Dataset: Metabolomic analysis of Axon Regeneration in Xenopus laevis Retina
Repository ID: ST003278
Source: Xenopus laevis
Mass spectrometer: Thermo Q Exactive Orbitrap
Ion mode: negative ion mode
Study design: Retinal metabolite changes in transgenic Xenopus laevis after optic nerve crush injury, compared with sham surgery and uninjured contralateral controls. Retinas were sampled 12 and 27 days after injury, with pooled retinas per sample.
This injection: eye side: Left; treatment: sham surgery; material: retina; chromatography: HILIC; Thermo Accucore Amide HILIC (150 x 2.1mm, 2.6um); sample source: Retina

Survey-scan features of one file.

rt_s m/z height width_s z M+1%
712 180.8991 1.4e4 4 - -
712 136.8610 1.1e4 3 - -
712 208.9342 9.2e3 6 - -
712 219.8551 9.0e3 4 - -
712 381.1604 8.8e3 5 - -
712 286.0812 8.8e3 5 1 11
712 170.9435 8.7e3 5 - -
712 259.8164 8.6e3 6 - -
712 105.9593 7.5e3 4 - -
712 155.8733 7.3e3 5 - -
712 135.9700 7.2e3 5 - -
712 258.9161 7.1e3 3 - -
712 148.0065 6.6e3 4 - -
712 159.8444 6.5e3 3 - -
712 140.9118 6.5e3 6 - -
712 191.8546 6.3e3 4 - -
712 214.1347 6.0e3 5 - -
712 119.9459 6.0e3 3 - -
712 221.8522 5.9e3 8 - -
712 210.9313 5.7e3 6 - -
712 190.8941 5.7e3 7 - -
712 262.9764 4.9e3 4 - -
712 140.9852 4.9e3 13 - -
712 242.9435 4.8e3 8 - -
712 146.9378 4.8e3 8 - -
712 172.9406 4.4e3 6 - -
712 129.9748 4.4e3 4 - -
712 142.9089 3.9e3 7 - -
712 157.8715 3.7e3 5 - -
712 152.8829 3.7e3 10 - -
712 236.0959 3.7e3 5 - -
712 330.9639 3.2e3 7 - -
712 146.9650 3.1e3 5 - -
712 150.9407 2.9e3 13 - -
712 169.9280 2.8e3 6 - -
712 169.8732 2.8e3 9 - -
712 250.1117 2.7e3 8 - -
712 185.8651 2.6e3 8 - -
712 135.0749 2.2e3 8 - -
712 223.8493 2.2e3 12 - -
712 87.7226 2.2e3 7 - -
712 87.7246 2.1e3 8 - -
712 208.7861 1.7e3 8 - -
712 256.8221 1.6e3 8 - -
712 87.7243 1.5e3 18 - -
712 383.1575 1.4e3 12 - -
716 105.0182 3.7e4 4 - -
721 87.7259 1.5e3 13 - -
722 105.0181 1.6e4 5 - -
724 87.7265 1.5e3 13 - -
726 204.9437 3.9e4 7 - -
726 136.8621 3.4e4 4 - -
726 172.8672 3.3e4 7 - -
726 92.0058 2.9e4 4 - -
726 180.8990 2.9e4 3 - -
726 174.9554 2.8e4 4 - -
726 82.9706 2.8e4 4 - -
726 128.9586 2.2e4 4 - -
726 184.8859 1.9e4 4 - -
726 127.0002 1.7e4 4 - -
726 248.9605 1.3e4 4 - -
726 119.0339 1.3e4 4 - -
726 136.8610 1.3e4 7 - -
726 93.0067 1.2e4 4 - -
726 188.9712 1.2e4 5 - -
726 194.9148 1.2e4 15 - -
726 189.9310 9.3e3 5 - -
726 218.9595 9.1e3 5 - -
726 191.8545 9.0e3 6 - -
726 182.8961 8.8e3 6 - -
726 186.1031 8.5e3 8 - -
726 148.0065 7.9e3 6 - -
726 92.9268 7.9e3 4 - -
726 107.9927 7.2e3 4 - -
726 105.9593 7.1e3 8 - -
726 248.8871 6.9e3 6 - -
726 194.9881 6.6e3 4 - -
726 200.1189 6.5e3 7 - -
726 212.9788 6.4e3 15 - -
726 219.8550 6.2e3 8 - -
726 272.9318 6.1e3 6 - -
726 185.8652 5.8e3 9 - -
726 242.9435 5.6e3 6 - -
726 150.9407 5.4e3 4 - -
726 94.9239 5.3e3 7 - -
726 129.9748 4.8e3 3 - -
726 94.9893 4.6e3 4 - -
726 119.9459 4.6e3 4 - -
726 140.9851 4.1e3 8 - -
726 159.8778 4.0e3 7 - -
726 262.9028 4.0e3 8 - -
726 202.9870 3.9e3 8 - -
726 142.9089 3.7e3 12 - -
726 236.0959 3.7e3 4 - -
726 330.9638 3.7e3 6 - -
726 256.9594 3.6e3 6 - -
726 244.9854 3.6e3 48 - -
726 305.9634 3.5e3 13 - -
726 159.8444 3.3e3 8 - -
726 206.0125 3.0e3 8 - -
726 238.9317 3.0e3 7 - -
726 250.1117 3.0e3 6 - -
726 91.0005 3.0e3 6 - -
726 307.9610 2.4e3 7 - -
726 208.9342 2.3e3 6 - -
726 162.9816 2.3e3 23 - -
726 156.0558 2.0e3 8 - -
726 249.9419 1.9e3 5 - -
726 287.0844 1.8e3 8 - -
726 231.9317 1.7e3 5 - -
726 96.9864 1.6e3 5 - -
726 238.0930 1.4e3 6 - -
726 150.8857 1.4e3 13 - -
727 155.8733 8.4e3 7 - -
727 193.8150 6.3e3 4 - -
727 203.9468 4.1e3 8 - -
727 162.8339 3.8e3 6 - -
727 118.9297 2.5e3 7 - -
727 135.0749 2.4e3 6 - -
727 87.7281 2.0e3 8 - -
727 179.9021 2.0e3 6 - -
727 157.8622 1.7e3 9 - -
727 277.1309 1.6e3 7 - -
729 201.8016 1.7e4 8 - -
729 160.8430 1.3e4 6 - -
729 255.8222 1.1e4 7 - -
729 188.8969 6.0e3 9 - -
729 166.9148 3.5e3 6 - -
730 173.0907 3.8e4 8 - -
730 180.8991 1.9e4 4 - -
730 286.0812 1.3e4 8 - -
730 381.1603 8.9e3 7 1 20
730 214.1346 7.4e3 8 - -
730 138.8592 5.2e3 9 - -
730 162.9021 4.3e3 9 - -
730 157.8717 4.2e3 12 - -
730 284.0810 3.5e3 9 - -
730 190.8940 3.3e3 13 - -
730 270.0654 2.6e3 22 - -
730 182.9880 2.6e3 6 - -
730 256.9197 1.7e3 9 - -
730 263.1152 1.4e3 13 - -
736 92.0057 1.3e4 4 - -
736 128.9585 9.8e3 3 - -
737 134.8650 4.0e4 3 - -
737 204.9437 3.8e4 5 - -
737 82.9706 3.5e4 4 - -
737 258.0466 3.3e4 4 - -
737 210.0614 3.3e4 4 - -
737 166.8324 3.2e4 3 - -
737 180.8990 2.9e4 3 - -
737 136.8621 2.9e4 3 - -
737 172.8672 2.8e4 3 - -
737 174.9554 2.3e4 5 - -
737 180.9724 2.2e4 4 - -
737 102.9556 2.1e4 2 - -
737 119.0339 1.6e4 4 - -
737 158.9902 1.3e4 4 - -
737 136.8609 1.3e4 3 - -
737 127.0002 1.3e4 3 - -
737 188.9712 1.3e4 9 - -
737 94.9893 1.1e4 5 - -
737 258.9160 1.1e4 14 - -
737 248.9605 8.8e3 3 - -
737 191.8546 8.7e3 15 - -
737 182.8961 8.4e3 3 - -
737 135.9700 7.4e3 5 - -
737 92.9268 7.1e3 10 - -
737 194.9882 5.8e3 4 - -
737 148.0065 5.4e3 4 - -
737 196.9119 4.7e3 10 - -
737 206.9441 4.3e3 4 - -
737 228.9939 4.2e3 4 - -
737 209.8334 4.1e3 18 - -
737 136.9088 3.9e3 10 - -
737 192.9284 3.6e3 14 - -
737 126.9348 3.2e3 12 - -
737 150.9407 2.5e3 3 - -
737 68.9944 2.3e3 10 - -
737 168.9886 1.7e3 21 - -
737 87.7334 1.6e3 5 - -
741 84.9499 4.1e4 4 - -
741 158.8459 3.7e4 3 - -
741 105.0182 3.3e4 4 - -
741 180.9724 1.9e4 6 - -
741 128.9586 1.6e4 3 - -
741 127.0003 1.3e4 5 - -
741 209.0677 1.0e4 7 - -
741 248.9606 8.5e3 5 - -
741 193.8151 7.8e3 4 - -
741 188.8969 4.5e3 14 - -
741 248.8872 4.1e3 6 - -
741 157.8708 3.1e3 6 - -
741 169.9281 1.5e3 8 - -
742 134.8650 3.7e4 6 - -
742 204.9437 2.6e4 6 - -
742 136.8621 2.3e4 6 - -
742 172.8672 2.2e4 6 - -
742 166.8324 2.1e4 6 - -
742 257.8193 1.1e4 6 - -
742 255.8222 1.0e4 6 - -
742 136.8610 9.3e3 6 - -
742 186.8830 8.9e3 9 - -
742 381.1604 7.7e3 6 - -
742 186.1031 7.6e3 6 - -
742 200.1189 6.5e3 5 - -
742 272.9319 4.2e3 10 - -
742 262.9763 3.9e3 12 - -
742 298.0966 3.7e3 12 - -
742 168.9118 2.9e3 7 - -
742 182.0219 2.6e3 10 - -
742 144.9909 2.4e3 25 - -
742 284.0810 2.2e3 6 - -
742 171.8704 2.1e3 10 - -
742 287.0845 2.0e3 9 - -
742 232.1090 1.8e3 14 - -
742 87.7278 1.8e3 30 - -
742 125.8992 1.7e3 5 - -
742 174.0941 1.7e3 5 - -
742 116.9274 1.6e3 10 - -
742 260.1406 1.5e3 26 - -
742 230.0071 1.5e3 14 - -
744 189.8575 3.7e4 3 - -
744 180.8990 2.2e4 4 - -
744 174.9554 1.8e4 4 - -
744 218.9595 8.3e3 10 - -
744 162.8348 5.4e3 7 - -
744 104.9527 5.0e3 8 - -
744 142.9089 3.1e3 12 - -
744 250.1117 3.0e3 5 - -
744 179.9021 2.8e3 9 - -
744 789.5249 2.4e3 7 - -
744 305.9635 2.0e3 9 - -
746 93.0067 5.9e3 7 - -
746 137.0082 2.6e3 9 - -
750 158.8459 3.9e4 4 - -
750 134.8651 3.8e4 4 - -
750 189.8575 3.1e4 4 - -
750 105.0182 2.4e4 4 - -
750 166.8324 1.9e4 4 - -
750 221.8522 1.2e4 4 - -
750 82.9706 1.2e4 4 - -
750 92.0058 1.1e4 4 - -
750 200.1189 9.2e3 4 - -
750 198.8079 9.0e3 5 - -
750 214.1347 8.5e3 4 - -
750 209.8334 5.4e3 4 - -
750 173.0844 5.1e3 9 - -
750 441.6818 4.0e3 15 - -
750 383.1576 3.4e3 5 - -
750 231.0709 2.2e3 7 - -
751 87.7239 2.3e3 8 - -
752 439.6847 2.9e3 17 - -
754 166.8324 3.9e4 4 1 2
754 82.9707 3.8e4 4 - -
754 92.0058 3.8e4 4 - -
754 204.9437 2.9e4 7 - -
754 180.9724 2.9e4 4 - -
754 102.9556 2.5e4 4 - -
754 180.8990 2.5e4 4 - -
754 174.9554 1.9e4 4 - -
754 127.0003 1.7e4 4 - -
754 193.8151 1.7e4 4 - -
754 136.8609 1.5e4 4 - -
754 158.9902 1.1e4 23 - -
754 194.9882 8.9e3 4 - -
754 135.9700 7.8e3 4 - -
754 129.9748 5.9e3 12 - -
754 196.9465 5.5e3 7 - -
754 316.9481 5.2e3 25 - -
754 236.0958 4.4e3 16 - -
754 421.2270 2.8e3 8 - -
754 152.8828 2.3e3 8 - -
754 87.7238 1.7e3 30 - -
756 87.7270 1.6e3 19 - -
758 248.9606 1.1e4 4 - -
758 138.8592 6.6e3 8 - -
758 150.9407 4.4e3 9 - -
758 118.9297 3.8e3 10 - -
758 250.8842 1.9e3 10 - -
759 189.8575 4.0e4 4 - -
759 201.8016 3.9e4 4 - -
759 136.8621 3.7e4 3 - -
759 170.8701 2.9e4 4 - -
759 205.8393 2.3e4 4 - -
759 255.8222 2.1e4 4 - -
759 207.8364 2.1e4 4 - -
759 161.8417 2.0e4 4 - -
759 163.8387 1.9e4 4 - -
759 193.8151 1.8e4 3 - -
759 221.8522 1.8e4 4 - -
759 219.8551 1.7e4 5 - -
759 257.8193 1.7e4 4 - -
759 204.9437 1.7e4 4 - -
759 172.8672 1.7e4 4 - -
759 136.8609 1.2e4 5 - -
759 259.8165 7.8e3 4 - -
759 155.8733 7.0e3 4 - -
759 209.8334 6.2e3 5 - -
759 148.0065 5.5e3 5 - -
759 159.8444 5.4e3 10 - -
759 223.8493 5.2e3 6 - -
759 160.8451 4.7e3 5 - -
759 228.9939 4.3e3 7 - -
759 262.9763 4.2e3 13 - -
759 203.7987 3.9e3 4 - -
759 119.9459 3.9e3 13 - -
759 140.9118 3.6e3 6 - -
759 177.8441 3.4e3 6 - -
759 128.8770 3.4e3 8 - -
759 211.0647 2.9e3 6 - -
759 250.1117 2.8e3 15 - -
759 158.9780 2.6e3 10 - -
759 258.8192 1.7e3 8 - -
759 382.1637 1.6e3 5 - -
759 116.9274 1.4e3 17 - -
761 82.9707 2.0e4 4 - -
761 107.9927 8.4e3 13 - -
765 190.9279 3.8e4 5 - -
765 170.8701 3.5e4 4 - -
765 166.8324 3.2e4 5 - -
765 180.9724 2.8e4 6 - -
765 102.9556 2.7e4 9 - -
765 128.9586 2.6e4 6 - -
765 161.8416 2.5e4 4 - -
765 204.9437 2.5e4 5 - -
765 163.8387 2.3e4 4 - -
765 172.8672 2.3e4 4 - -
765 180.8990 2.1e4 4 - -
765 255.8222 1.8e4 4 - -
765 209.0677 1.7e4 4 - -
765 92.9268 1.3e4 8 - -
765 174.9554 1.2e4 5 - -
765 186.8830 1.1e4 5 - -
765 248.9606 1.1e4 7 - -
765 94.9239 1.1e4 9 - -
765 194.9149 9.4e3 6 - -
765 135.9700 8.1e3 5 - -
765 189.9310 7.7e3 8 - -
765 219.0966 6.9e3 10 - -
765 162.8349 6.7e3 4 - -
765 170.9435 6.2e3 10 - -
765 179.9021 6.1e3 7 - -
765 123.9010 6.0e3 5 - -
765 248.8871 5.5e3 6 - -
765 89.0231 5.4e3 8 - -
765 113.9878 5.3e3 5 - -
765 130.9556 3.7e3 13 - -
765 88.0028 3.7e3 10 - -
765 168.8748 3.0e3 16 - -
765 96.9589 2.6e3 7 - -
765 179.8412 2.5e3 6 - -
765 125.8719 2.3e3 6 - -
765 108.9008 2.2e3 12 - -
765 125.8982 2.0e3 16 - -
765 194.9237 1.9e3 12 - -
766 127.0002 1.6e4 6 - -
766 238.9316 3.6e3 12 - -
768 160.8421 2.7e4 14 - -
768 119.0339 2.3e4 4 - -
768 94.9893 1.4e4 10 - -
768 262.9764 5.4e3 10 - -
768 789.5172 2.4e3 7 - -
768 87.7250 1.6e3 10 - -
772 132.8668 3.4e4 5 - -
772 128.9585 8.0e3 4 - -
781 84.9499 3.4e4 4 - -
781 92.0058 2.9e4 4 - -
781 193.8150 2.1e4 4 - -
781 166.8323 1.7e4 5 - -
781 92.9268 1.3e4 5 - -
781 119.0339 1.3e4 4 - -
781 93.0067 8.9e3 6 - -
781 104.9527 7.8e3 6 - -
781 94.9238 6.7e3 4 - -
781 236.0959 3.1e3 9 - -
782 205.8393 2.3e4 6 - -
782 172.8672 1.2e4 8 - -
782 170.9435 4.0e3 8 - -
783 187.8605 4.1e4 5 - -
783 136.8621 3.4e4 5 - -
783 219.8550 3.0e4 5 - -
783 221.8521 2.8e4 5 - -
783 189.8575 2.8e4 5 - -
783 257.8193 2.7e4 5 - -
783 255.8222 2.4e4 6 - -
783 235.0835 2.3e4 6 - -
783 170.8701 2.1e4 4 - -
783 127.0002 1.8e4 4 - -
783 184.8859 1.3e4 6 - -
783 258.0467 1.2e4 6 - -
783 136.8610 1.2e4 6 - -
783 209.0677 1.1e4 6 - -
783 248.9605 9.0e3 5 - -
783 381.1603 7.5e3 5 - -
783 194.9882 5.6e3 5 - -
783 262.9763 5.1e3 7 - -
783 174.9554 5.0e3 8 - -
783 173.0843 2.9e3 6 - -
784 789.4756 1.4e3 15 - -
